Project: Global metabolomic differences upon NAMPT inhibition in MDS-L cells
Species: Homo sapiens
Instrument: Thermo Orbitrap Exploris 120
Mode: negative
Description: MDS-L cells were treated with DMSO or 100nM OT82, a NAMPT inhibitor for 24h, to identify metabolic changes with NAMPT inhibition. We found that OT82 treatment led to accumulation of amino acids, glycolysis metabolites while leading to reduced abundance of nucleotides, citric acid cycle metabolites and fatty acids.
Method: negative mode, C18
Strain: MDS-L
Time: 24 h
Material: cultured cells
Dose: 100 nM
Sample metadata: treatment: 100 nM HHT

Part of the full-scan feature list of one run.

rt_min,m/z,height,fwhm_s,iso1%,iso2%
0.77,878.960,3.6e5,5,-,-
0.77,691.997,2.6e5,5,-,-
0.77,566.981,1.8e5,2,-,-
0.77,626.962,1.7e5,3,-,-
0.77,672.944,1.6e5,7,-,-
0.77,768.926,1.6e5,4,-,-
0.77,850.929,1.3e5,3,-,-
0.78,770.921,1.5e5,3,-,-
0.78,93.021,1.4e5,28,-,-
0.78,658.929,1.4e5,2,-,-
0.78,794.925,1.3e5,1,-,-
0.78,836.950,1.2e5,4,-,-
0.78,731.951,1.1e5,1,-,-
0.78,456.972,3.5e5,5,-,-
0.78,630.959,2.6e5,6,-,-
0.78,712.963,2.4e5,5,-,-
0.78,603.973,2.3e5,1,-,-
0.78,840.983,1.8e5,7,-,-
0.78,960.962,1.8e5,3,-,-
0.78,732.015,1.7e5,4,-,-
0.78,816.934,1.7e5,6,-,-
0.78,688.011,1.7e5,5,-,-
0.78,255.233,1.6e5,2,-,-
0.78,812.931,1.5e5,2,-,-
0.78,656.956,1.4e5,3,-,-
0.78,902.922,1.2e5,2,-,-
0.78,113.994,9.7e4,2,-,-
0.79,524.004,3.8e5,4,-,-
0.79,124.002,3.3e5,11,-,-
0.79,635.040,2.5e5,6,-,-
0.79,807.990,2.5e5,3,-,-
0.79,798.045,2.4e5,3,-,-
0.79,801.973,2.0e5,1,-,-
0.79,234.981,1.7e5,9,-,-
0.79,946.948,1.7e5,4,-,-
0.79,783.945,1.4e5,4,-,-
0.79,672.991,2.4e5,5,-,-
0.79,644.974,2.0e5,4,-,-
0.79,690.949,1.7e5,4,-,-
0.79,113.024,1.6e5,2,-,-
